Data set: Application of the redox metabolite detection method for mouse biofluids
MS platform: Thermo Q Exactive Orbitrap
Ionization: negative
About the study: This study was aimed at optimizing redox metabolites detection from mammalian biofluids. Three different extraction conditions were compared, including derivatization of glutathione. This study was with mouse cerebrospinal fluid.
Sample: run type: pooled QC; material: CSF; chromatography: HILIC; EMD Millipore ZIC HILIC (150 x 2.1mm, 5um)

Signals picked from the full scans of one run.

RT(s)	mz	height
189	101.061	1.7e5
189	152.972	4.5e4
189	90.971	4.2e4
189	396.949	4.1e4
189	93.019	3.4e4
189	151.964	2.8e4
189	151.077	2.6e4
189	212.076	2.4e4
189	225.150	2.2e4
190	461.910	2.5e4
190	446.973	3.0e5
190	150.002	8.4e4
190	162.961	8.1e4
190	124.994	6.0e4
190	134.048	5.6e4
190	122.007	5.1e4
190	174.042	4.2e4
190	468.954	3.8e4
190	185.010	3.5e4
190	194.940	2.8e4
190	490.413	2.7e4
190	85.005	2.4e4
192	274.985	2.7e5
192	122.991	1.7e5
192	111.009	1.1e5
192	215.020	9.7e4
192	107.992	8.7e4
192	110.025	7.9e4
192	397.000	3.5e4
192	392.988	3.0e4
192	152.983	3.0e4
192	181.992	2.6e4
193	412.956	4.9e4
193	110.991	2.3e5
193	85.030	7.5e4
193	167.989	6.7e4
195	196.985	1.2e5
195	150.986	7.0e4
195	152.985	6.1e4
195	93.019	3.4e4
196	319.971	1.4e5
196	141.092	4.6e4
196	105.936	4.3e4
196	137.025	4.2e4
196	117.056	4.0e4
196	213.144	2.8e4
196	161.046	2.6e4
196	163.077	2.3e4
196	173.082	2.3e4
198	167.994	1.6e5
198	191.020	3.5e4
198	131.072	2.6e4
198	448.968	2.3e4
199	290.958	2.6e4
201	170.010	1.9e5
201	151.040	1.4e5
201	139.077	3.8e4
201	113.061	3.6e4
201	212.965	2.9e4
202	448.920	2.8e5
202	488.913	1.1e5
202	554.886	4.7e4
202	426.963	1.2e5
202	430.929	1.2e5
202	375.941	5.5e4
202	404.931	5.2e4
202	876.870	5.2e4
202	169.099	4.0e4
202	920.834	3.7e4
202	898.853	3.7e4
202	430.941	3.3e4
202	113.961	3.2e4
202	878.868	2.8e4
202	533.898	2.4e4
204	426.969	1.4e5
204	426.915	9.4e4
204	249.150	8.9e4
204	128.964	6.9e4
204	426.900	4.6e4
204	413.955	3.2e4
204	194.083	2.9e4
204	100.041	2.6e4
204	187.961	2.5e4
204	384.944	2.4e4
204	236.097	2.4e4
205	142.964	1.7e5
205	123.009	1.6e5
205	137.036	8.6e4
205	151.982	7.8e4
205	340.954	6.9e4
205	426.978	5.3e4
205	155.977	4.1e4
205	139.964	3.7e4
205	187.098	3.7e4
205	93.019	3.0e4
205	563.918	2.8e4
205	152.036	2.7e4
207	76.970	3.0e5
207	101.061	1.9e5
207	289.954	1.9e5
